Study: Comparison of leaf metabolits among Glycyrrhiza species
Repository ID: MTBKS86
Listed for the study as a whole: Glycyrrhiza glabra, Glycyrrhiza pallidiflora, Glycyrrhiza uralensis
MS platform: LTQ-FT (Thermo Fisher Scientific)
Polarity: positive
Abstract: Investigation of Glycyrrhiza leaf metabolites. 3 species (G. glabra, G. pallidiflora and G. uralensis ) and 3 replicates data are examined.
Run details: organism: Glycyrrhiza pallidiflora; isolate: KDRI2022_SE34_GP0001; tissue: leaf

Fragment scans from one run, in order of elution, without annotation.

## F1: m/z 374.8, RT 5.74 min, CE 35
m/z | I(rel)
290.8 | 100

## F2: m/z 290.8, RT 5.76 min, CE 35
m/z | I(rel)
206.9 | 100

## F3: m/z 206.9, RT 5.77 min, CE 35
m/z | I(rel)
122.9 | 100

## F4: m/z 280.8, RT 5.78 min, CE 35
m/z | I(rel)
112.9 | 100
123.0 | 4
196.8 | 85

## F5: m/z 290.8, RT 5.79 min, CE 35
m/z | I(rel)
207.0 | 100

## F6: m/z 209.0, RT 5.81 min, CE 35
m/z | I(rel)
123.0 | 5
124.9 | 11
191.0 | 55
192.0 | 100

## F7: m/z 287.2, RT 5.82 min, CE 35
m/z | I(rel)
209.0 | 40
211.0 | 100
212.9 | 24
249.1 | 10
251.1 | 72
269.0 | 13

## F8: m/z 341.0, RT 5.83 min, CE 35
m/z | I(rel)
193.1 | 5
209.0 | 89
264.8 | 9
266.8 | 9
280.1 | 8
281.1 | 4
282.0 | 6
323.1 | 47
324.0 | 100

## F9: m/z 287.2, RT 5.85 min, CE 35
m/z | I(rel)
209.1 | 25
211.1 | 100
213.0 | 23
242.0 | 12
248.9 | 10
250.0 | 6
251.0 | 49
252.2 | 9
269.1 | 65
270.2 | 14

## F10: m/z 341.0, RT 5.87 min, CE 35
m/z | I(rel)
208.9 | 25
228.9 | 3
280.0 | 6
282.1 | 4
323.1 | 40
324.0 | 100

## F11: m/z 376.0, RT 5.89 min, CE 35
m/z | I(rel)
308.0 | 100

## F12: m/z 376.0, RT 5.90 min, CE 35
m/z | I(rel)
308.0 | 100

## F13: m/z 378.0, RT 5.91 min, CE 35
m/z | I(rel)
310.0 | 100

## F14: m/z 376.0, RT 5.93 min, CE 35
m/z | I(rel)
308.0 | 100

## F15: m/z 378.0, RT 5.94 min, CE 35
m/z | I(rel)
310.0 | 100

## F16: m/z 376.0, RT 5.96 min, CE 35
m/z | I(rel)
308.0 | 100

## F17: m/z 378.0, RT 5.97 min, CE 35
m/z | I(rel)
310.0 | 100

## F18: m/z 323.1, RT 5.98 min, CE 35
m/z | I(rel)
162.2 | 17
230.9 | 100
250.9 | 4
267.2 | 20
277.0 | 4
305.2 | 18

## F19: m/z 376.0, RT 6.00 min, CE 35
m/z | I(rel)
308.0 | 100

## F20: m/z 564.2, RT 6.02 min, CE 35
m/z | I(rel)
163.2 | 4
255.0 | 100
324.8 | 5
416.3 | 6
416.9 | 27

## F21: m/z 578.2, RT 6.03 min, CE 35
m/z | I(rel)
161.9 | 31
195.3 | 42
333.4 | 77
417.3 | 40
423.8 | 28
440.1 | 100
503.9 | 27
518.2 | 59
533.4 | 24
560.6 | 61

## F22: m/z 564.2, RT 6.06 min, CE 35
m/z | I(rel)
254.9 | 100
324.9 | 4
416.8 | 31

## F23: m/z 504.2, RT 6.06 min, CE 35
m/z | I(rel)
148.1 | 100
162.1 | 19
357.0 | 4
486.2 | 5

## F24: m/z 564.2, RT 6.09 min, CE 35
m/z | I(rel)
163.1 | 3
255.0 | 100
324.7 | 3
416.2 | 3
417.0 | 26

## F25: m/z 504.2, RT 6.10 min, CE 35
m/z | I(rel)
148.1 | 100
486.1 | 3

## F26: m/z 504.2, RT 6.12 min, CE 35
m/z | I(rel)
148.1 | 100
486.1 | 3

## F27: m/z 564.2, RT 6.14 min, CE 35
m/z | I(rel)
255.0 | 100
324.9 | 4
416.8 | 33

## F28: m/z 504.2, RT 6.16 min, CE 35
m/z | I(rel)
148.1 | 100
250.1 | 4
369.3 | 3
406.2 | 5

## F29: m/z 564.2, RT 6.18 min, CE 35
m/z | I(rel)
255.0 | 100
358.4 | 6
370.3 | 8
382.3 | 7
385.5 | 17
416.9 | 49
425.2 | 6
435.2 | 7
528.1 | 22
546.1 | 38

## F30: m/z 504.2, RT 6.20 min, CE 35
m/z | I(rel)
148.1 | 100
325.3 | 4
326.1 | 15
356.8 | 5
370.2 | 15
386.4 | 6
442.1 | 5
468.2 | 8
486.1 | 35
487.1 | 6

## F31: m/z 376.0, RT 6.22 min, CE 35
m/z | I(rel)
308.0 | 100

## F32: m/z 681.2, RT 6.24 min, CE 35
m/z | I(rel)
324.8 | 30
342.7 | 26
475.1 | 20
519.0 | 93
524.2 | 100
565.0 | 18
652.4 | 25
662.8 | 21
663.4 | 18
667.0 | 25

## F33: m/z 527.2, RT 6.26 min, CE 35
m/z | I(rel)
365.2 | 100

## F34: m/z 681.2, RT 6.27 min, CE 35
m/z | I(rel)
324.8 | 40
339.0 | 9
342.8 | 38
518.0 | 11
518.8 | 100
524.2 | 56
565.0 | 11
623.3 | 13
624.4 | 14
662.8 | 16

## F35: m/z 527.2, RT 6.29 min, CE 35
m/z | I(rel)
365.2 | 100

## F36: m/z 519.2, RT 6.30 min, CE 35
m/z | I(rel)
177.2 | 22
267.2 | 42
348.2 | 100
362.1 | 22
363.3 | 4
369.2 | 4
501.1 | 6

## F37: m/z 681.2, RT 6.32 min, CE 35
m/z | I(rel)
287.3 | 59
329.4 | 82
383.4 | 42
417.2 | 66
550.1 | 57
555.3 | 100
566.4 | 44
595.4 | 54
650.5 | 65
659.0 | 76

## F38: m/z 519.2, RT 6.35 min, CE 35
m/z | I(rel)
177.1 | 100
267.2 | 61
348.3 | 68
362.2 | 84
445.5 | 41

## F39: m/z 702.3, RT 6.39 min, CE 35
m/z | I(rel)
282.3 | 32
541.2 | 100
569.1 | 36
628.9 | 41

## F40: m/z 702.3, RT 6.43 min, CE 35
m/z | I(rel)
510.0 | 100
540.4 | 68
541.0 | 65

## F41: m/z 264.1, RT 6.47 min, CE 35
m/z | I(rel)
200.0 | 7
228.0 | 20
246.0 | 100

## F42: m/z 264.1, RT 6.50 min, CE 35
m/z | I(rel)
200.0 | 8
228.1 | 21
246.0 | 100

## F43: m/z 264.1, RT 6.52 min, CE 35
m/z | I(rel)
200.1 | 8
228.1 | 21
246.0 | 100

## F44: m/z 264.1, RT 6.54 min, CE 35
m/z | I(rel)
200.1 | 7
228.0 | 20
246.0 | 100

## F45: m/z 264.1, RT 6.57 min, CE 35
m/z | I(rel)
200.1 | 7
228.0 | 22
246.0 | 100

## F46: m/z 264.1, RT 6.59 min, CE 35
m/z | I(rel)
200.0 | 6
228.0 | 21
246.0 | 100

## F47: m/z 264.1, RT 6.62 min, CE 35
m/z | I(rel)
200.1 | 6
228.0 | 27
246.0 | 100

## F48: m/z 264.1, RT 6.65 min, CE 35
m/z | I(rel)
200.1 | 7
228.1 | 30
246.0 | 100

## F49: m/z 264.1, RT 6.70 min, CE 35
m/z | I(rel)
198.2 | 3
200.1 | 12
216.0 | 3
218.1 | 6
228.0 | 34
246.0 | 100
254.7 | 6

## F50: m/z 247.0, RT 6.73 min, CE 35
m/z | I(rel)
229.0 | 100

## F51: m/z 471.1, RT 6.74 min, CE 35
m/z | I(rel)
229.1 | 5
245.2 | 10
247.1 | 100
453.0 | 4

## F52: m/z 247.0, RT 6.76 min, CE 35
m/z | I(rel)
229.0 | 100

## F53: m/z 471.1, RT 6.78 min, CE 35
m/z | I(rel)
229.0 | 4
245.1 | 33
247.0 | 100
453.0 | 5

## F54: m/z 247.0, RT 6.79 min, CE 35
m/z | I(rel)
167.1 | 3
229.0 | 100

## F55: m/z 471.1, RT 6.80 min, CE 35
m/z | I(rel)
245.1 | 100
247.1 | 30
358.2 | 8
453.2 | 6

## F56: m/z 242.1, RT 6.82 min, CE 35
m/z | I(rel)
189.0 | 13
206.4 | 8
207.1 | 25
224.0 | 100
224.9 | 41

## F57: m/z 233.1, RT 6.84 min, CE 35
m/z | I(rel)
99.9 | 4
139.0 | 25
153.1 | 4
157.1 | 44
187.2 | 35
201.2 | 22
215.1 | 100
216.1 | 8

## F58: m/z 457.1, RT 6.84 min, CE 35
m/z | I(rel)
257.2 | 14
295.4 | 16
308.3 | 31
325.2 | 34
375.7 | 15
397.2 | 17
421.1 | 100
422.3 | 18
439.2 | 82
440.3 | 15

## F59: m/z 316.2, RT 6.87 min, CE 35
m/z | I(rel)
137.2 | 46
154.2 | 9
203.2 | 13
227.1 | 6
235.1 | 5
280.1 | 10
298.1 | 68
298.9 | 100
301.2 | 4
307.4 | 5

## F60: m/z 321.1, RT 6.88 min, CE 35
m/z | I(rel)
159.1 | 100
175.1 | 8
185.1 | 41
230.1 | 6
239.1 | 4
302.3 | 5
303.2 | 10

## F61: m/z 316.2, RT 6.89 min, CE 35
m/z | I(rel)
137.2 | 39
154.2 | 15
203.1 | 17
219.1 | 7
227.0 | 10
266.2 | 9
280.2 | 23
298.1 | 42
298.9 | 100
306.9 | 12

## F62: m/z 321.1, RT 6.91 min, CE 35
m/z | I(rel)
159.1 | 100
175.2 | 9
185.0 | 46
208.8 | 4
231.1 | 4
275.2 | 6
303.0 | 12
312.2 | 4

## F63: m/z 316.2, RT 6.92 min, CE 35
m/z | I(rel)
137.2 | 46
154.2 | 15
203.2 | 9
219.2 | 6
256.1 | 8
266.2 | 6
280.2 | 17
298.1 | 47
298.9 | 100
306.8 | 10

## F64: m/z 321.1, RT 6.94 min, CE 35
m/z | I(rel)
159.1 | 100
175.1 | 5
185.0 | 31
239.1 | 4
246.2 | 8
277.1 | 6
293.1 | 5
302.5 | 8
303.2 | 19
311.9 | 4

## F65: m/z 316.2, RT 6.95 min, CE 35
m/z | I(rel)
136.4 | 12
154.2 | 20
200.2 | 13
203.2 | 20
270.2 | 11
280.1 | 25
298.1 | 100
299.0 | 34
301.2 | 15
306.9 | 18

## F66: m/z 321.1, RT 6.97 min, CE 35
m/z | I(rel)
159.1 | 100
185.1 | 49
191.2 | 10
245.2 | 11
246.2 | 19
261.1 | 12
277.1 | 15
302.3 | 9
303.3 | 25
311.8 | 11

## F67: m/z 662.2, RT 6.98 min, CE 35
m/z | I(rel)
259.0 | 26
287.0 | 55
305.1 | 69
323.1 | 14
415.1 | 18
432.8 | 15
450.9 | 22
478.9 | 100
608.8 | 17
626.5 | 21

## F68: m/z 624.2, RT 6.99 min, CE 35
m/z | I(rel)
325.2 | 24
343.8 | 20
379.3 | 26
411.3 | 100
412.4 | 52
413.2 | 27
418.5 | 23
509.2 | 23
606.7 | 44
607.5 | 84

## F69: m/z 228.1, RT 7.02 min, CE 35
m/z | I(rel)
169.1 | 100

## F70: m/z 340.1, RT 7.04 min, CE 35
m/z | I(rel)
157.0 | 10
171.0 | 10
175.0 | 51
189.0 | 33
287.0 | 18
303.7 | 3
304.7 | 19
322.1 | 100

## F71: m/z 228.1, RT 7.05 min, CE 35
m/z | I(rel)
169.1 | 100

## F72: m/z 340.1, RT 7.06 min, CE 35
m/z | I(rel)
157.1 | 9
171.1 | 10
174.9 | 54
189.0 | 34
287.0 | 16
304.7 | 20
322.1 | 100

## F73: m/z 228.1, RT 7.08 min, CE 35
m/z | I(rel)
169.1 | 100

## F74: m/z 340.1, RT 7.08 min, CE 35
m/z | I(rel)
157.1 | 9
171.1 | 10
174.9 | 54
189.0 | 35
286.9 | 18
304.7 | 21
322.0 | 100

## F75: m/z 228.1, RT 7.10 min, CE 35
m/z | I(rel)
169.1 | 100

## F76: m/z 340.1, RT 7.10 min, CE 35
m/z | I(rel)
157.0 | 9
171.1 | 10
175.0 | 51
189.0 | 32
286.9 | 17
304.8 | 19
308.0 | 5
322.0 | 100

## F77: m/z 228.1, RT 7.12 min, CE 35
m/z | I(rel)
169.1 | 100

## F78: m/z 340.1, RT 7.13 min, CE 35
m/z | I(rel)
157.0 | 9
171.1 | 10
175.0 | 51
189.0 | 32
286.9 | 17
304.7 | 21
308.1 | 6
322.0 | 100

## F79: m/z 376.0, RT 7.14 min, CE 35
m/z | I(rel)
308.0 | 100

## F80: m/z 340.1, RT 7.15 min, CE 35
m/z | I(rel)
144.1 | 3
157.1 | 9
171.1 | 10
175.0 | 54
189.0 | 32
287.1 | 15
304.0 | 6
304.9 | 16
308.1 | 9
322.0 | 100

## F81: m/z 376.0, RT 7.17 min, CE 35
m/z | I(rel)
308.0 | 100

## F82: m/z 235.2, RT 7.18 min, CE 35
m/z | I(rel)
86.1 | 100

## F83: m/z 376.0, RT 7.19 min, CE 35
m/z | I(rel)
308.0 | 100

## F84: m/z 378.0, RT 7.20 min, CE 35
m/z | I(rel)
310.0 | 100

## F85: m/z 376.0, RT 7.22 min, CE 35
m/z | I(rel)
308.0 | 100

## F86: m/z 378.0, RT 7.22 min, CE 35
m/z | I(rel)
310.0 | 100

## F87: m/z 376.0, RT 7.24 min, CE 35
m/z | I(rel)
308.0 | 100

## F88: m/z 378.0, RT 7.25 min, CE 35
m/z | I(rel)
310.0 | 100

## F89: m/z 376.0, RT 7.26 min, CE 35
m/z | I(rel)
308.0 | 100

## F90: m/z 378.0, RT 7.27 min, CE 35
m/z | I(rel)
310.0 | 100

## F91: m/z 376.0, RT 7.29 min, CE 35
m/z | I(rel)
308.0 | 100

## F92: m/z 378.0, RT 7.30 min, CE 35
m/z | I(rel)
310.0 | 100

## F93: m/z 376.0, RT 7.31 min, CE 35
m/z | I(rel)
308.0 | 100

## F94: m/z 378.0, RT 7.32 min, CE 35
m/z | I(rel)
310.0 | 100

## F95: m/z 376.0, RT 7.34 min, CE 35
m/z | I(rel)
308.0 | 100

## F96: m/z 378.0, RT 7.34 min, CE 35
m/z | I(rel)
310.0 | 100

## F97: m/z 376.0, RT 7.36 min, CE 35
m/z | I(rel)
308.0 | 100

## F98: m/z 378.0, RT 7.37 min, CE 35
m/z | I(rel)
310.0 | 100

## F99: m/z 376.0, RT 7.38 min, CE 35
m/z | I(rel)
308.0 | 100

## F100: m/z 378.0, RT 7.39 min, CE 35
m/z | I(rel)
310.0 | 100

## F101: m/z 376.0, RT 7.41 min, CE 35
m/z | I(rel)
307.9 | 100

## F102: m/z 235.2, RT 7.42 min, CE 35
m/z | I(rel)
86.1 | 100

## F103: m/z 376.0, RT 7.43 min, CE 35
m/z | I(rel)
308.0 | 100

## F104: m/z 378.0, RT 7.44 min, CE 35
m/z | I(rel)
309.9 | 100

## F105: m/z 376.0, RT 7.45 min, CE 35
m/z | I(rel)
308.0 | 100

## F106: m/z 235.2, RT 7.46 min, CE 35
m/z | I(rel)
86.1 | 100

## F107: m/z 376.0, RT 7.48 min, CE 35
m/z | I(rel)
308.0 | 100

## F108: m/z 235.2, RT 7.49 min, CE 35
m/z | I(rel)
86.1 | 100

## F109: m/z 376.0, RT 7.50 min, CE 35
m/z | I(rel)
308.0 | 100

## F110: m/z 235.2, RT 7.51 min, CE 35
m/z | I(rel)
86.1 | 100

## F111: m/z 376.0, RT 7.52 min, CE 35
m/z | I(rel)
308.0 | 100

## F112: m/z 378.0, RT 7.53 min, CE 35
m/z | I(rel)
310.0 | 100

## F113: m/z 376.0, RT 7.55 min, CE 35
m/z | I(rel)
308.0 | 100

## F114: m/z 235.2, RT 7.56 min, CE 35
m/z | I(rel)
86.1 | 100

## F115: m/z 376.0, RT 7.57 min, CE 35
m/z | I(rel)
308.0 | 100

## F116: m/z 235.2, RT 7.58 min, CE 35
m/z | I(rel)
86.1 | 100

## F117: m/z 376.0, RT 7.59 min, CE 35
m/z | I(rel)
308.0 | 100

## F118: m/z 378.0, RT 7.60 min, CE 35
m/z | I(rel)
310.0 | 100
